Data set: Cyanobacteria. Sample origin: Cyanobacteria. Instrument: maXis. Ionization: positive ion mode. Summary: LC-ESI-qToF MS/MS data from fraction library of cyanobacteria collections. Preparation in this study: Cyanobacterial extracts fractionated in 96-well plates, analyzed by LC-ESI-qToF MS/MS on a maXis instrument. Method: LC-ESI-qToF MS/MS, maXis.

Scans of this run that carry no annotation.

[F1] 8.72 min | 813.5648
95.0931 50
158.9728 70
170.0857 64
200.9550 68
201.9502 45
226.9587 70
278.9130 45
362.9284 48
397.0786 61
401.3043 46
403.2757 53
413.2740 49
423.9803 49
438.2198 53
453.3282 67
459.3311 54
471.3428 999
472.3492 351
473.3491 51
481.8734 49
524.8561 45
530.0150 55
675.8393 46
694.4785 53
745.4771 50
794.3410 44
809.4691 54
809.5540 33
810.4857 59
810.5506 64
810.6016 46
811.5023 53
811.5596 43

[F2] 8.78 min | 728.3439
96.0948 94
123.0459 128
139.1422 91
161.1349 106
169.1242 102
178.0787 100
222.1147 89
224.1208 134
245.1136 96
248.1320 89
257.1511 98
263.0876 89
294.1247 295
296.1145 145
296.1407 89
370.1963 113
370.2460 108
382.1732 999
384.1713 474
385.1720 91
413.2695 91
421.3251 108
436.2259 149
457.2521 104
492.2400 113
496.2254 91
542.2953 174
543.3044 140
560.3102 104
573.2463 98
575.2966 147
639.3962 91
656.3774 147
658.3456 94
719.8473 91
723.7388 94

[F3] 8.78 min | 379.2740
109.0994 311
125.1337 437
151.1465 340
157.1029 385
213.0523 303
221.1461 392
222.0999 259
226.9505 266
235.1553 296
254.2939 326
263.1941 259
273.2529 259
275.0890 355
283.2692 296
295.1951 999
297.2545 259
301.2018 296
313.2001 326
333.7648 288
343.2973 281
345.3094 259
361.3090 444
363.3110 281
377.3000 496

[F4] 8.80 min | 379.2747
121.1091 689
135.0790 634
149.1351 621
156.0957 661
157.0976 648
159.1193 689
173.1376 621
185.1354 540
201.1703 891
213.1596 675
216.1622 756
221.1431 810
226.9474 472
237.2253 702
240.9046 500
243.0246 540
281.2100 486
291.1083 594
295.2011 567
295.2354 581
296.9491 689
301.2068 581
303.3086 608
309.2525 608
309.9737 486
313.2083 392
321.3167 419
331.1872 797
332.2142 972
334.6594 594
339.2209 918
342.2988 554
363.2273 540
377.1671 513
377.2161 581
377.2944 999

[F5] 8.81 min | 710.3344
147.0745 46
155.0905 50
159.1632 47
161.1316 54
163.1383 50
170.0050 56
184.1308 52
191.1337 46
209.1380 49
226.9490 52
227.2022 46
229.1407 50
233.1852 59
280.1400 54
294.1192 68
301.2114 118
308.1408 47
321.3132 62
323.1633 49
339.3232 101
357.1479 49
357.2456 47
360.1903 75
361.1915 79
382.1742 999
383.1760 113
384.1692 140
385.1705 54
455.3562 49
536.8243 49
580.7351 52
668.4822 55
692.6382 48
707.4248 57
707.5375 50
708.3706 51

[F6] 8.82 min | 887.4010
155.1046 205
156.1077 82
172.1322 886
200.1257 232
202.1367 71
226.1419 78
238.1450 84
240.1562 88
261.1210 150
273.1359 73
293.1472 337
293.1865 63
321.1807 71
349.1750 543
350.1793 170
377.1746 126
378.1724 64
401.2920 102
433.2365 87
447.2514 116
448.2542 120
450.2555 81
457.2267 67
464.2690 118
465.2598 385
466.2576 106
477.2552 474
478.2554 178
479.2597 76
482.2854 152
676.3760 999
676.4751 79
677.3773 420
678.3784 108
885.3251 69
885.5786 66

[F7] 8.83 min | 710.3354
119.0879 98
134.0843 69
135.0029 57
141.0167 66
162.1365 56
202.1424 72
211.0734 53
224.0778 69
227.0914 66
257.1129 72
265.0017 76
279.1953 77
293.1252 66
294.1261 113
311.2047 67
323.1707 59
327.1100 59
339.3312 57
360.1979 63
361.1942 53
369.2437 89
381.1677 59
381.2818 59
381.3348 59
382.1726 999
383.1696 204
384.1661 99
431.3409 62
432.1885 88
507.2245 60
576.2993 55
645.3267 82
666.0005 62
690.7288 88
707.4186 66
708.4607 96

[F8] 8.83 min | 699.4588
150.9754 666
152.1168 712
159.1157 459
226.9445 999
243.1086 666
259.1972 459
266.2112 471
273.1412 505
287.1267 539
294.9333 448
311.3276 425
312.2832 517
327.2216 448
354.1447 425
360.1400 482
362.1894 448
362.9244 494
369.2399 517
382.1823 815
383.1709 436
398.1653 597
405.2997 562
441.2987 482
482.3448 448
486.8518 494
498.8929 505
515.2863 562
526.2012 597
537.4813 712
576.2802 459
577.2598 436
654.5076 448
667.1820 436
681.2548 517
696.3826 838
697.6328 562

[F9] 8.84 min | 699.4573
158.9627 516
187.0873 415
214.1429 427
217.0058 685
226.9459 887
230.0455 505
274.1584 460
281.2471 415
331.8377 404
349.2177 404
370.2157 404
409.3758 550
413.2172 415
424.1482 427
424.8991 505
430.9161 999
464.2566 494
472.1783 662
490.3573 404
494.9679 438
537.4810 707
538.4860 303
539.4883 606
566.8811 404
575.1348 460
628.4210 404
635.2678 483
681.4214 404
692.9639 393
696.4679 359
697.4351 415
697.5262 314
699.4534 528

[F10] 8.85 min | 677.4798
109.1036 98
111.1310 101
121.0961 112
149.1296 171
155.1155 103
163.1085 103
207.2129 112
219.9909 98
226.9496 146
238.0967 101
247.2366 98
290.0946 107
292.2471 117
336.9240 114
359.3703 107
382.1664 366
397.3402 101
435.4541 94
437.1916 107
443.4585 206
444.4544 96
461.4691 421
462.4704 153
462.6718 96
477.2590 112
479.4805 199
480.4875 149
497.4944 414
503.0213 137
515.5036 999
516.5042 398
517.5041 281
518.0816 121
564.7655 117
612.9211 128
631.4772 96

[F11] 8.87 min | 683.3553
145.1029 43
170.1585 47
184.8923 72
226.9449 55
233.1615 52
239.0958 42
243.9348 42
249.1552 42
273.1448 75
276.9362 41
288.9201 48
288.9438 50
309.1133 47
337.0959 41
349.2700 45
353.3006 999
354.3050 317
354.9111 49
356.2956 53
357.2051 50
357.2653 45
382.1750 183
384.1709 133
409.1226 43
479.1956 43
487.2433 42
518.5259 50
534.9050 44
542.6915 55
613.3439 61
619.3419 42
625.4026 43
651.3716 47
681.2247 50
681.4077 61
681.5259 50

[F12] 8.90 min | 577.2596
126.0660 474
131.0469 649
134.9961 487
136.1220 575
188.1067 587
216.1003 562
217.1014 400
238.0813 624
260.2012 474
262.8654 437
351.1299 999
352.1407 350
357.7506 612
388.2435 449
431.3457 437
500.8509 587
509.2597 437
512.8150 462
533.2914 449
540.3488 562
541.1446 512
547.7043 762
563.3625 449
575.2498 449
575.3787 487
575.4218 737
575.4767 500

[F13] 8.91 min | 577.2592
117.0880 214
132.0852 251
140.0756 246
158.9677 344
169.1036 195
178.9827 181
201.0774 181
205.0525 204
216.1001 999
216.9032 242
220.9245 172
226.9491 204
238.0793 237
243.9471 237
253.1089 218
278.1384 181
296.2368 195
303.9297 237
318.2112 181
349.1767 293
351.1360 186
352.8859 186
440.2630 191
474.2038 204
483.9413 195
506.8215 177
509.4138 218
511.2972 177
535.4384 181
545.7685 256
564.4724 191
573.3278 195
574.4071 214
575.3358 177
575.3857 321
575.4257 177

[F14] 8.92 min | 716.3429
66.0706 292
141.9729 272
143.0798 449
183.1081 326
202.0294 326
249.0922 367
265.9614 279
301.1472 299
315.1661 313
317.2146 279
330.0785 408
353.2994 421
368.1606 414
382.1739 999
383.1838 971
383.2947 347
384.1700 673
385.1556 340
385.2332 347
388.2569 292
389.0629 279
389.9071 292
396.2027 299
431.0974 306
431.1718 279
459.3012 347
514.8576 333
552.2953 299
577.5039 292
638.5115 285
640.4919 394
653.4547 285
668.3906 299
712.4277 476
713.4384 788
714.4199 510

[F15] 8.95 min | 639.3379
138.1000 49
158.9600 71
223.1334 69
226.9479 81
250.1487 51
253.1408 53
253.1756 57
276.1422 69
295.1218 65
300.3263 77
301.2131 63
308.2778 61
311.1631 51
314.8734 65
347.0018 55
353.3022 999
353.8774 52
354.1432 166
354.3073 226
356.1690 59
377.1237 52
407.1932 60
423.1330 69
456.9637 55
474.2433 59
491.2217 63
521.2480 61
545.2254 51
558.2363 53
570.3119 114
572.8140 57
593.2748 71
596.1812 51
597.3818 53
626.8217 67
637.4089 59

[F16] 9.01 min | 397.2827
132.9854 470
141.0735 372
151.1394 338
177.1110 429
211.2413 421
227.2206 363
243.9565 413
271.1589 421
296.1616 289
299.2719 347
307.8830 314
319.2201 347
325.1377 479
329.2477 289
331.3160 338
350.3155 330
355.3309 396
362.9474 553
395.2154 999
395.2518 462
395.3598 305

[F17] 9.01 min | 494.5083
123.0835 404
174.9622 618
204.0594 505
215.0815 393
221.1849 427
226.9528 999
243.2888 527
243.9378 483
268.1074 527
270.3101 471
271.3227 494
317.3069 393
365.1493 494
368.0331 730
408.1972 415
453.3298 449
455.3391 449
463.7724 662
476.4467 527
484.7209 404
491.2963 561
491.3625 393
491.4110 404
492.2391 595

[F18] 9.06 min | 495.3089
125.1293 315
147.0313 404
147.8938 267
162.0582 267
185.0458 301
226.9471 999
267.1535 315
273.2399 301
283.2661 301
288.9097 404
291.9274 322
298.1576 349
330.2158 274
346.7753 260
354.2551 308
355.0495 315
362.0494 376
405.9771 308
423.8941 281
427.3154 267
437.4827 315
443.7809 274
453.3973 376
458.9515 267
473.1106 322
478.8642 315
489.3135 308
489.8066 294
489.9035 322
492.3006 294
492.8541 356
493.2259 554
493.2971 445
493.3900 315

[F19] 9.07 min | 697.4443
147.0699 671
159.9677 589
220.9333 493
226.9484 657
227.1395 479
267.9802 698
281.1169 548
290.9186 712
294.9354 602
311.2996 602
341.0267 657
341.2362 753
362.9245 479
369.2630 575
382.1863 602
401.1806 493
442.8718 493
495.3600 862
535.4567 616
561.8423 479
599.3863 507
623.9648 479
627.3839 534
637.4647 849
651.6299 780
653.2817 698
653.3223 534
677.3761 507
678.3085 561
693.4509 589
694.4907 835
694.5549 397
695.4907 999
697.4354 999

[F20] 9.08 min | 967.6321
109.0995 67
203.0997 71
226.9476 61
265.9549 74
273.1446 66
288.9164 66
292.8596 72
294.2231 75
301.1506 77
356.9340 58
357.0017 56
357.1972 58
358.8311 85
365.1415 77
377.1825 74
393.9998 61
420.8967 94
468.3123 99
471.1195 56
490.2603 74
491.4063 96
494.5619 93
495.3639 999
495.4459 58
496.3723 395
497.3842 115
498.3777 60
498.9330 60
508.7943 63
614.3552 58
677.3088 64
696.9658 69
698.5251 115
778.7389 60
816.2874 58
965.6461 82

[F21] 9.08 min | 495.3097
99.9816 697
149.1280 539
152.1512 552
155.0956 736
169.0492 539
170.1972 591
173.0749 644
186.0436 591
226.9529 539
242.2872 973
267.1502 657
281.7377 631
288.9127 565
289.1362 565
296.1169 552
319.2732 644
322.2272 854
356.9063 999
362.9285 854
426.1336 644
434.8813 552
438.1820 657
445.6984 539
448.3022 618
454.7794 591
456.3465 973
458.2305 736
466.4454 565
478.3635 644
483.8405 591
486.8694 644
492.3417 565
492.6596 604
493.1146 591
493.3108 710
493.3777 802

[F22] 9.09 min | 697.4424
128.9596 276
162.0986 226
184.8920 282
219.1358 226
220.9451 254
226.9497 299
243.9376 243
270.9818 209
288.9197 265
293.8853 214
302.9902 299
311.2925 423
325.3204 254
328.2302 203
335.8473 209
338.1521 231
339.2103 254
350.7585 231
354.1614 248
355.2031 254
362.9244 248
375.8799 260
517.3344 209
530.3399 350
533.3454 265
535.4640 999
536.4716 344
571.3711 226
583.3085 265
637.3856 214
648.9457 237
655.5872 248
664.4251 209
672.4086 209
672.5789 220
695.4991 276

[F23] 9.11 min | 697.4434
202.1287 178
209.0380 148
226.9459 299
260.1052 208
272.9840 159
280.0976 155
294.9443 155
313.2693 159
337.1986 159
357.7509 197
365.3013 692
366.3044 174
392.1663 159
399.0959 163
406.3027 148
416.4681 155
429.1052 178
430.9119 511
438.2080 170
466.5281 159
485.5894 155
486.3131 174
527.4355 155
535.4664 999
536.4722 439
543.0444 159
551.3569 155
572.6674 159
608.7031 155
628.8625 163
641.4271 174
680.9916 151
682.4722 166
694.9774 178
695.5045 223
697.4413 458

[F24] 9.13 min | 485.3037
132.9811 403
133.1050 432
205.1555 375
219.1334 519
221.0639 394
258.0588 432
299.2346 375
305.2880 509
320.7012 451
323.3469 413
324.3530 413
341.2338 461
349.1700 490
352.9016 432
353.3126 547
358.2705 500
359.2315 432
387.8990 538
415.1901 682
416.8459 471
417.1415 403
418.8876 375
424.3826 394
425.3382 413
444.2724 375
445.2543 490
445.3887 423
446.3466 519
467.3436 432
482.2722 999
482.5120 845
482.5448 692
483.0087 423
483.2646 682
483.3317 432
483.4128 461

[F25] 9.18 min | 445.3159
107.9616 134
123.1159 148
133.1020 271
135.1141 145
149.1340 204
151.0783 170
165.0950 165
165.1645 128
169.1297 137
173.1328 145
181.1214 140
188.1558 154
191.1042 131
209.1220 131
219.1406 156
221.1377 215
226.9469 195
227.1728 260
231.2134 176
261.2679 154
274.2081 142
276.2711 131
291.8122 140
315.2301 156
329.2401 187
341.3149 262
343.3326 461
344.3366 181
381.2955 187
385.3426 156
403.3519 145
410.3544 148
427.3562 999
429.3027 148
443.3239 243
445.3194 268

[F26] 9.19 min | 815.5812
135.0008 27
200.9500 28
236.7603 36
242.1823 30
242.9260 35
245.9371 32
252.8749 33
352.8937 28
354.2331 27
355.2749 33
356.9020 46
408.1654 27
412.2052 28
444.3391 30
461.2054 30
466.2527 27
466.5263 28
474.9455 39
485.3586 999
485.4882 33
485.9749 44
486.3629 267
487.3611 111
488.3704 27
488.5398 27
494.5674 35
498.8848 30
504.3704 28
509.8681 35
692.8284 39
776.3320 33
791.0198 38
812.5093 36
813.4712 52
813.5482 51
813.6584 30

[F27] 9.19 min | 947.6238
218.9242 81
226.9468 62
265.9631 52
273.1449 75
294.1484 75
295.0363 50
381.2810 53
398.2096 56
411.3471 59
451.0370 59
458.2448 52
466.5422 63
475.8132 65
479.4179 50
481.3498 53
482.3237 59
485.3585 999
486.3631 540
487.0984 53
487.3691 124
490.8999 62
493.2479 50
496.5765 56
518.3358 63
561.2489 65
570.1741 50
636.1213 55
640.3738 60
678.8121 58
709.8370 60
765.3666 65
781.2905 82
782.3364 63
821.5894 55
944.5469 58
945.5125 47

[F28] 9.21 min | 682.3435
121.0962 84
198.9475 80
216.9268 89
218.9153 65
219.1715 69
257.1994 100
270.9657 73
293.2039 73
295.1593 99
299.0965 67
320.8754 80
379.0812 102
382.1747 999
382.6574 76
382.6925 67
383.1764 136
384.1755 121
386.1684 86
403.0961 73
419.3555 73
464.3941 69
497.4236 82
501.8844 84
542.9186 95
547.0386 73
568.4364 78
586.4080 80
619.4161 87
621.2844 69
638.4668 67
649.8591 73
663.4672 166
678.3921 71
679.4064 69
680.4458 67
680.5496 145

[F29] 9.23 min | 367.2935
95.0873 338
105.0708 704
107.0848 317
117.0688 352
125.1339 387
133.1018 662
134.1030 317
145.0987 851
146.1037 295
147.1145 338
155.0116 295
156.0936 310
159.1150 999
160.1214 345
163.1417 324
165.1606 366
171.1149 295
173.1329 556
186.1280 324
187.1503 352
190.1754 331
191.0956 324
201.1623 429
213.1601 295
219.2098 394
220.2096 310
229.0720 359
241.1879 514
247.2412 514
248.2513 345
249.2582 317
259.2360 507
271.2423 394
344.6707 310
365.3125 682
365.7466 352

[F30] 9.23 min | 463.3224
152.0360 493
162.1343 654
165.0916 567
226.9479 580
230.1181 543
242.2855 765
242.9229 555
261.1424 493
271.1951 444
319.1243 617
326.0354 543
330.2451 444
368.3387 506
369.9022 444
377.1738 580
379.1316 555
393.2107 654
425.3385 395
425.3746 543
427.3755 444
428.3549 493
440.2801 456
445.3617 999
459.3144 604
461.1559 555
461.2831 444
461.3571 740

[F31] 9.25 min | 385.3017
71.0602 135
93.0667 138
121.0969 198
131.0858 149
133.1026 263
135.1191 154
143.0775 133
145.1079 273
159.1172 609
161.1318 168
163.1473 176
173.1341 230
175.1418 160
179.1397 162
185.1303 189
187.1463 165
188.1486 130
199.1443 130
213.1649 273
231.1714 249
233.2267 141
255.2086 230
259.1910 143
293.2752 217
339.2215 146
365.3248 133
366.3250 133
367.1213 154
367.3328 999
368.3391 406
371.2195 171
371.2501 168
382.3051 314
383.2812 233
383.3233 292
383.3667 349

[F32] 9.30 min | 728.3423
158.9627 63
175.0305 77
176.1088 61
177.1110 61
208.1066 64
221.1154 58
226.9476 119
280.2036 80
294.1270 80
295.1180 74
329.2115 58
362.9361 61
369.2504 155
372.0593 58
382.1749 999
383.1773 94
384.1703 292
385.1745 91
391.9133 60
416.8531 67
442.1896 63
456.2233 65
468.3690 76
485.3210 65
509.7192 60
527.7910 61
543.3221 71
544.3005 73
548.3326 68
597.8188 71
614.3404 68
638.3556 60
657.3489 67
661.3414 61
685.4330 70
725.4152 77

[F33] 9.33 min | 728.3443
105.0663 46
113.0628 49
135.1163 55
136.0709 49
191.8114 50
194.0887 49
194.1386 65
198.9755 45
203.0659 55
211.0742 57
221.1051 50
239.0988 51
243.0779 57
253.8680 48
260.1658 47
288.9099 45
294.1259 59
295.1359 102
296.1204 62
303.1014 45
343.1688 46
348.3001 60
356.2993 59
382.1728 999
383.1787 118
383.2195 59
384.1709 288
385.1725 77
398.1460 53
472.2694 47
483.2416 53
486.8699 51
543.3068 118
555.0205 53
657.3774 49
726.0166 53

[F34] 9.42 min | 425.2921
129.0728 205
135.0816 215
147.0821 277
164.1496 172
171.9879 143
173.0961 329
174.0948 146
174.1132 179
175.1057 325
177.1270 156
189.1669 156
191.1064 999
195.0768 146
198.0672 156
201.1250 159
218.0800 202
218.9187 143
220.9512 163
241.1603 156
255.2025 159
269.1869 166
309.2181 156
323.2392 238
326.2042 186
341.2365 143
355.1397 159
357.1523 176
361.2400 150
365.2635 150
366.8737 159
368.2431 228
385.2309 205
386.2249 221
407.3330 540
408.3322 329
422.2288 179

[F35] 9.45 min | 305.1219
134.9982 521
139.9861 675
149.1304 535
152.9843 619
161.0945 690
201.8681 605
214.8480 732
269.1507 690
278.0030 718
303.1039 999

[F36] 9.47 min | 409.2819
112.1105 500
124.1276 713
135.0029 693
159.1183 999
161.1274 530
173.1335 469
177.1639 438
185.1329 408
203.1395 469
204.9812 398
207.2407 571
220.9363 398
254.2846 489
257.1864 683
270.9756 438
272.9769 428
273.1380 408
276.1650 438
301.1368 408
313.2481 459
313.2863 418
325.9561 459
329.2476 418
339.1848 500
342.2625 601
343.1331 449
352.2732 653
369.3854 438
370.3841 428
371.1848 459
389.2787 469
393.3545 836
406.7111 622
407.1871 765
407.3112 969
407.7590 479

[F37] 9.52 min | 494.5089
107.0827 188
160.9609 241
200.9704 222
210.1555 212
220.9247 193
226.9506 999
242.2833 405
264.0992 203
288.9164 299
382.1829 203
396.1596 261
407.1410 188
409.2836 212
423.9601 188
427.8199 217
451.0792 212
451.2990 318
451.3286 188
453.7750 188
455.1408 203
455.3106 256
455.3531 212
463.2758 290
463.7766 198
464.2828 203
465.1535 183
477.4160 193
478.3642 203
478.4614 217
491.4757 188
492.2983 251
492.4199 270
492.5469 318

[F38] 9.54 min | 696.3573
132.9855 53
158.9603 52
159.9628 51
185.1223 58
212.1823 51
224.1986 50
226.9530 186
231.1364 52
244.8804 62
267.2384 65
281.1372 64
289.2821 53
298.3194 51
312.3012 88
317.2184 55
335.1152 60
381.8056 57
382.1747 999
383.1783 287
384.1699 376
384.6567 64
385.1766 117
387.1935 55
400.1415 50
435.3342 52
484.9884 52
500.8954 51
516.2866 53
556.3432 70
566.8910 71
631.4810 50
664.9319 60
676.5692 50
681.5447 63
694.4820 59
694.5584 51

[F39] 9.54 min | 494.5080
141.9944 460
158.9627 550
218.0800 415
226.9477 831
240.2632 393
241.1677 427
248.9071 494
251.1692 595
271.1492 438
279.8110 427
281.9017 471
288.9121 494
294.2405 393
294.9440 584
356.9005 528
357.0434 494
357.1524 449
361.0283 404
370.9590 528
414.1848 427
423.1697 438
425.4362 595
431.3043 415
431.5027 415
436.3685 561
456.1218 393
459.3399 550
463.2800 460
473.4463 516
478.5294 404
490.1770 314
491.2873 415
492.3026 427
492.5396 999
492.7839 516

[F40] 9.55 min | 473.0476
113.0374 42
116.0522 210
125.8449 53
128.1409 53
138.9031 56
172.1158 295
173.1185 100
174.1190 69
188.1121 64
218.0712 53
219.9941 57
223.2196 50
224.1152 53
236.0169 45
255.2248 57
273.1446 45
283.3132 46
286.0351 86
288.0516 59
323.0675 56
332.3673 52
336.9279 52
340.2008 62
429.2408 45
435.3538 149
441.2617 58
441.7634 64
449.0361 41
453.3893 45
459.2930 42
470.3013 46
471.1041 999
471.2582 50
471.2953 55
